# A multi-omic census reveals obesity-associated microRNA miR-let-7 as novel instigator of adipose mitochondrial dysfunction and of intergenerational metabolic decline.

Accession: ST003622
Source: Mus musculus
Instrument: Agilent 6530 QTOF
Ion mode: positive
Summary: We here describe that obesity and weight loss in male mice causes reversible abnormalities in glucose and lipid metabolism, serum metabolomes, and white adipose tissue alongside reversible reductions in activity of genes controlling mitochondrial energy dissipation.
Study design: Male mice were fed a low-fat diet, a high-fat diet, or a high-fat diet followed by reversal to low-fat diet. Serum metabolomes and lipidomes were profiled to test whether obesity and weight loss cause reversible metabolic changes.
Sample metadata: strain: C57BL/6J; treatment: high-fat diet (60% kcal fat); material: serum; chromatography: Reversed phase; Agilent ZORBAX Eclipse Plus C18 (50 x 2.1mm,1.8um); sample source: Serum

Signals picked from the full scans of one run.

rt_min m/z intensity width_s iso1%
4.18 698.860 7.1e2 4 -
4.19 225.111 1.4e3 7 -
4.19 109.076 7.3e2 9 -
4.19 149.985 7.1e2 11 -
4.20 179.991 1.6e3 10 -
4.20 310.979 8.7e2 2 -
4.20 404.245 8.6e2 4 -
4.20 959.960 7.8e2 2 -
4.20 158.962 3.4e3 12 -
4.20 274.111 3.2e3 2 -
4.20 160.097 1.9e3 3 -
4.20 141.089 1.1e3 2 -
4.21 173.126 1.5e3 2 -
4.21 441.198 1.3e3 1 -
4.21 174.058 1.1e3 2 -
4.21 360.203 8.4e2 2 -
4.21 184.987 8.1e2 3 -
4.21 130.045 7.4e2 7 -
4.21 201.123 2.8e3 2 -
4.21 363.160 2.1e3 2 -
4.21 366.165 1.9e3 2 -
4.21 144.065 1.5e3 2 -
4.21 89.060 1.2e3 2 -
4.21 133.088 1.0e3 4 -
4.21 913.392 8.7e2 2 -
4.22 284.112 3.0e3 2 -
4.22 131.163 1.4e3 3 -
4.22 553.233 1.4e3 2 -
4.22 944.547 1.3e3 3 66
4.22 332.213 1.2e3 2 -
4.22 599.616 9.9e2 3 -
4.22 224.127 8.1e2 4 -
4.22 340.184 3.6e3 3 -
4.22 245.100 3.5e3 2 -
4.22 575.207 2.7e3 2 30
4.22 240.143 2.2e3 3 -
4.22 972.440 1.8e3 2 -
4.22 263.141 1.2e3 6 -
4.22 133.092 1.1e3 3 -
4.22 223.119 1.1e3 2 -
4.22 912.878 9.0e2 2 -
4.22 227.177 9.0e2 3 -
4.22 464.172 7.8e2 2 -
4.22 147.078 7.3e2 3 -
4.23 247.173 2.6e3 2 -
4.23 833.842 1.5e3 3 -
4.23 719.349 1.0e3 1 -
4.23 810.902 9.5e2 2 -
4.23 555.239 8.9e2 3 -
4.23 362.216 8.7e2 2 -
4.23 950.455 8.4e2 1 -
4.23 842.834 8.3e2 3 82
4.23 837.234 6.9e2 2 -
4.23 565.555 3.5e3 3 81
4.23 424.670 2.8e3 2 -
4.23 840.343 2.3e3 2 26
4.23 555.569 2.2e3 3 82
4.23 848.335 2.1e3 3 72
4.23 879.440 2.0e3 2 63
4.23 424.421 1.9e3 3 63
4.23 416.930 1.1e3 2 -
4.23 420.677 1.1e3 2 -
4.24 830.246 4.0e3 3 79
4.24 662.306 2.6e3 2 67
4.24 718.326 1.4e3 3 -
4.24 509.218 1.1e3 2 -
4.24 504.265 9.5e2 1 -
4.24 156.103 8.9e2 2 -
4.24 835.733 8.2e2 4 -
4.24 847.342 8.1e2 2 -
4.24 836.224 7.9e2 2 -
4.24 400.746 6.9e2 2 -
4.25 997.198 2.1e3 2 150
4.25 560.231 2.0e3 3 92
4.25 837.729 1.9e3 3 -
4.25 598.727 1.4e3 3 -
4.25 998.528 9.7e2 2 -
4.25 598.920 3.1e3 3 -
4.25 748.151 3.0e3 3 -
4.25 749.145 1.7e3 2 -
4.25 812.779 1.3e3 3 -
4.25 417.180 1.0e3 2 -
4.25 565.222 8.9e2 2 -
4.25 923.426 7.7e2 2 -
4.26 656.321 3.0e3 2 35
4.26 740.356 2.5e3 2 90
4.26 486.582 1.8e3 3 134
4.26 599.314 1.8e3 3 -
4.26 569.286 1.6e3 2 -
4.26 473.269 1.1e3 2 -
4.26 456.243 1.1e3 2 -
4.26 849.221 7.5e2 4 80
4.26 740.365 2.1e3 2 107
4.26 76.041 1.7e3 2 -
4.26 735.774 1.2e3 3 78
4.26 599.525 9.1e2 2 -
4.27 347.131 3.6e3 2 -
4.27 410.108 1.2e3 2 -
4.27 597.789 1.2e3 2 -
4.27 401.244 1.1e3 2 -
4.27 685.854 4.0e3 2 76
4.27 247.172 3.0e3 4 -
4.27 262.165 2.2e3 1 -
4.27 312.164 1.8e3 2 -
4.27 550.324 1.4e3 2 65
4.27 432.085 1.2e3 1 -
4.27 504.236 8.5e2 2 -
4.28 619.232 2.8e3 2 24
4.28 311.165 1.3e3 2 -
4.28 597.256 1.2e3 2 -
4.28 598.282 1.2e3 2 -
4.28 781.328 1.2e3 2 -
4.28 620.744 8.3e2 2 -
4.28 614.283 7.7e2 2 -
4.28 762.301 7.0e2 2 -
4.28 144.080 4.4e3 1 -
4.28 595.572 3.6e3 2 -
4.28 860.430 9.3e2 2 -
4.28 195.120 7.9e2 8 -
4.29 114.066 3.1e3 5 -
4.29 114.089 2.3e3 4 -
4.29 800.085 1.1e3 2 150
4.29 263.076 1.0e3 2 -
4.30 84.960 1.1e3 12 -
4.30 818.416 7.4e2 2 -
4.30 608.801 7.3e2 2 -
4.30 261.133 7.3e2 4 -
4.30 325.145 3.5e3 2 37
4.30 652.799 1.4e3 2 67
4.30 373.239 1.2e3 2 -
4.30 133.089 7.6e2 4 -
4.30 646.664 7.4e2 3 -
4.31 665.259 1.5e3 2 33
4.31 266.137 1.3e3 2 -
4.31 319.140 9.0e2 2 -
4.31 125.986 3.3e3 31 -
4.31 219.043 2.0e3 3 -
4.31 179.129 1.1e3 3 -
4.31 257.096 9.2e2 2 -
4.31 100.156 8.0e2 8 -
4.32 219.041 2.6e3 3 -
4.32 263.136 1.1e3 3 -
4.32 669.022 1.5e3 3 -
4.32 802.425 1.4e3 3 -
4.32 647.001 1.1e3 3 92
4.32 340.177 8.5e2 2 -
4.33 802.630 1.6e3 3 -
4.33 802.822 1.3e3 3 -
4.33 710.984 1.3e3 3 -
4.33 710.581 1.1e3 2 -
4.33 329.149 1.1e3 2 -
4.33 110.011 9.9e2 12 -
4.33 1003.030 9.8e2 3 -
4.33 517.297 9.0e2 2 -
4.33 476.264 8.3e2 2 -
4.33 184.985 7.9e2 5 -
4.33 888.230 7.9e2 3 -
4.33 305.158 7.2e2 2 -
4.33 190.107 9.8e2 2 -
4.34 375.153 1.6e3 2 -
4.34 167.013 1.2e3 6 -
4.34 369.165 1.1e3 4 -
4.34 363.158 1.0e3 4 -
4.34 641.290 7.8e2 4 -
4.34 311.155 7.5e2 2 -
4.34 199.094 7.5e2 6 -
4.34 765.376 2.6e3 2 42
4.34 192.103 1.7e3 2 -
4.34 263.083 1.3e3 3 -
4.34 136.051 1.2e3 3 -
4.34 103.039 1.0e3 3 -
4.34 808.928 1.0e3 2 63
4.34 809.184 9.1e2 2 -
4.34 425.169 8.7e2 5 -
4.35 276.065 3.8e3 2 -
4.35 668.850 1.2e3 3 -
4.35 421.173 9.8e2 4 -
4.35 709.280 9.2e2 2 -
4.36 344.680 3.7e3 2 -
4.36 401.275 1.5e3 2 -
4.36 194.142 1.0e3 2 -
4.36 125.059 9.2e2 3 -
4.36 377.178 3.7e3 2 25
4.36 90.007 8.8e2 4 -
4.36 113.963 7.4e2 10 -
4.37 430.721 2.5e3 2 -
4.37 188.071 1.9e3 2 -
4.37 207.066 1.6e3 2 -
4.37 225.081 1.5e3 2 -
4.37 744.146 1.3e3 3 -
4.37 156.045 9.1e2 4 -
4.37 743.895 8.9e2 2 -
4.37 830.699 8.7e2 3 -
4.37 312.146 8.4e2 2 -
4.37 491.212 7.7e2 2 -
4.37 423.752 7.2e2 3 -
4.37 453.208 3.1e3 2 -
4.37 391.157 3.0e3 2 -
4.37 289.128 2.6e3 2 -
4.37 284.171 2.5e3 2 -
4.37 308.965 1.6e3 2 -
4.37 76.040 1.6e3 2 -
4.37 744.388 1.2e3 2 -
4.37 567.111 1.2e3 2 -
4.37 345.987 1.2e3 2 -
4.38 385.761 2.5e3 2 -
4.38 134.061 2.0e3 2 -
4.38 226.143 1.5e3 3 -
4.38 257.099 1.5e3 2 -
4.38 223.988 1.0e3 8 -
4.38 292.991 9.4e2 2 -
4.38 349.990 9.2e2 2 -
4.38 257.979 7.8e2 3 -
4.38 382.219 7.1e2 3 -
4.38 101.078 1.6e3 19 -
4.38 357.192 9.4e2 4 -
4.38 770.513 9.1e2 2 -
4.38 268.115 8.6e2 2 -
4.38 234.148 7.9e2 1 -
4.39 77.039 1.3e3 2 -
4.39 315.108 9.1e2 2 -
4.39 145.046 8.4e2 4 -
4.39 151.038 7.5e2 5 -
4.39 358.183 4.1e3 2 -
4.39 114.127 2.9e3 2 -
4.39 105.034 2.1e3 4 -
4.39 737.332 1.8e3 2 -
4.39 715.352 1.2e3 2 -
4.39 362.244 9.0e2 2 -
4.40 732.377 2.8e3 2 39
4.40 380.162 2.1e3 1 -
4.40 267.045 1.6e3 2 -
4.40 646.658 9.0e2 3 99
4.40 340.259 7.9e2 2 -
4.41 535.601 2.6e3 2 72
4.41 175.035 2.3e3 3 -
4.41 958.365 1.8e3 1 -
4.41 572.720 1.5e3 2 38
4.41 226.016 1.2e3 3 -
4.41 242.060 1.0e3 2 -
4.41 238.108 9.9e2 5 -
4.41 68.994 8.7e2 10 -
4.41 147.075 8.1e2 13 -
4.41 959.960 7.0e2 6 -
4.41 473.199 4.3e3 2 -
4.41 479.687 3.9e3 2 44
4.41 429.233 2.8e3 2 26
4.41 90.009 8.3e2 10 -
4.41 784.241 7.9e2 3 92
4.41 941.290 7.5e2 3 -
4.41 130.048 7.1e2 3 -
4.42 467.192 3.0e3 2 -
4.42 223.990 1.0e3 6 -
4.42 309.131 9.1e2 7 -
4.42 274.183 7.6e2 2 -
4.42 213.110 1.5e3 2 -
4.42 784.413 1.0e3 3 -
4.42 175.133 9.7e2 4 -
4.42 955.409 8.7e2 2 -
4.43 297.188 1.5e3 2 -
4.43 319.171 3.4e3 2 -
4.43 459.281 1.8e3 2 -
4.43 465.192 9.1e2 2 -
4.44 380.192 2.0e3 2 -
4.44 497.231 1.7e3 2 -
4.44 117.091 3.0e3 4 -
4.44 776.403 1.2e3 2 -
4.44 154.967 1.2e3 7 -
4.44 419.315 8.3e2 10 -
4.45 430.228 2.6e3 2 -
4.45 259.117 1.3e3 2 -
4.45 516.298 1.1e3 2 -
4.45 374.225 8.3e2 3 -
4.45 224.129 7.5e2 3 -
4.45 151.034 7.5e2 3 -
4.46 210.169 3.9e3 5 -
4.46 497.137 2.2e3 2 -
4.46 435.186 1.9e3 2 -
4.46 90.508 1.7e3 20 -
4.46 115.077 1.5e3 5 -
4.46 59.052 1.5e3 7 -
4.46 172.957 9.6e2 14 -
4.46 374.232 7.1e2 4 -
4.46 298.127 2.8e3 2 17
4.46 110.013 9.8e2 5 -
4.46 98.983 8.9e2 17 -
4.46 156.041 7.6e2 10 -
4.47 188.073 1.4e3 3 -
4.47 167.015 1.2e3 3 -
4.47 109.077 8.6e2 11 -
4.47 146.978 6.9e2 6 -
4.47 405.173 3.6e3 2 27
4.47 114.067 3.5e3 27 -
4.47 136.050 1.9e3 9 -
4.47 178.122 1.3e3 18 -
4.47 130.049 7.5e2 2 -
4.47 169.085 7.1e2 2 -
4.48 511.218 1.8e3 2 -
4.48 333.150 1.2e3 4 -
4.48 171.098 1.1e3 6 -
4.48 154.972 7.7e2 3 -
4.48 410.721 4.1e3 2 44
4.48 883.288 3.1e3 3 82
4.48 140.068 2.7e3 10 -
4.48 757.383 2.4e3 2 -
4.48 757.251 2.1e3 2 -
4.48 328.196 2.0e3 4 -
4.48 263.083 1.1e3 4 -
4.48 757.099 9.9e2 1 -
4.48 245.137 9.2e2 2 -
4.48 680.019 7.2e2 4 -
4.49 883.121 2.2e3 3 143
4.49 757.526 2.0e3 3 -
4.49 757.244 1.6e3 3 -
4.49 105.035 1.5e3 2 -
4.49 757.671 1.2e3 4 -
4.49 503.307 9.8e2 2 -
4.49 525.289 4.0e3 2 -
4.49 526.285 1.2e3 3 -
4.50 460.272 3.5e3 2 -
4.50 465.228 1.0e3 2 -
4.50 541.260 7.3e2 2 -
4.50 146.983 7.2e2 4 -
4.50 301.131 1.3e3 1 -
4.50 476.816 9.8e2 2 91
4.50 96.960 7.3e2 16 -
4.50 139.964 6.9e2 7 -
4.51 514.227 2.9e3 2 -
4.51 232.153 1.7e3 2 -
4.52 358.241 3.1e3 2 -
4.52 195.126 7.7e2 5 -
4.52 432.733 2.6e3 2 -
4.52 106.086 2.2e3 29 -
4.52 474.255 1.9e3 2 -
4.52 798.976 1.4e3 2 -
4.52 931.813 1.0e3 3 -
4.52 171.101 9.9e2 2 -
4.52 932.303 9.4e2 2 -
4.52 195.993 8.6e2 18 -
4.52 374.228 7.8e2 5 -
4.52 235.143 7.5e2 2 -
4.52 509.225 7.3e2 3 -
4.53 304.083 1.6e3 3 -
4.53 932.135 1.4e3 3 -
4.53 479.213 7.2e2 2 -
4.53 282.101 1.5e3 2 -
4.53 931.978 1.3e3 3 -
4.53 434.190 1.1e3 2 -
4.53 184.985 8.5e2 6 -
4.54 539.266 4.2e3 2 -
4.54 444.244 4.0e3 3 23
4.54 775.384 2.6e3 2 54
4.54 449.201 2.2e3 2 -
4.54 232.096 1.4e3 2 -
4.54 798.827 1.1e3 2 -
4.54 412.208 8.6e2 4 -
4.54 301.127 8.2e2 2 -
4.54 223.989 7.8e2 3 -
4.54 585.286 1.2e3 2 -
4.54 990.737 7.5e2 2 -
4.54 470.803 7.2e2 2 91
4.55 569.312 3.6e3 2 26
4.55 976.997 3.5e3 2 -
4.55 584.276 1.5e3 1 -
4.55 982.496 1.0e3 2 -
4.55 145.048 9.6e2 3 -
4.55 988.487 7.1e2 2 -
4.55 977.993 3.8e3 3 -
4.55 176.038 3.6e3 2 -
4.55 982.987 3.3e3 3 18
4.55 216.138 2.8e3 3 -
4.55 982.739 2.2e3 3 120
4.55 791.881 9.7e2 2 -
4.55 937.434 8.6e2 3 -
4.55 990.983 8.5e2 2 -
4.55 937.847 8.3e2 2 -
4.56 780.892 3.5e3 2 90
4.56 224.041 3.0e3 2 -
4.56 504.302 1.7e3 2 38
4.56 982.487 1.4e3 3 -
4.56 781.525 1.4e3 2 -
4.56 781.697 1.2e3 2 -
4.56 321.733 8.3e2 2 -
4.56 937.641 8.2e2 3 -
4.56 100.155 6.9e2 2 -
4.57 188.128 4.1e3 2 -
4.57 904.831 3.7e3 3 -
4.57 646.877 2.0e3 2 -
4.57 647.021 1.7e3 2 -
4.57 763.352 1.2e3 2 -
4.57 646.746 1.2e3 3 -
4.57 915.609 1.0e3 2 -
4.57 642.460 8.1e2 2 -
4.57 758.682 7.8e2 1 -
4.57 170.118 4.1e3 2 -
4.57 646.735 1.5e3 2 -
4.57 763.513 1.3e3 2 -
4.57 647.309 1.1e3 2 -
4.57 909.834 7.6e2 2 -
4.57 91.504 7.1e2 4 -
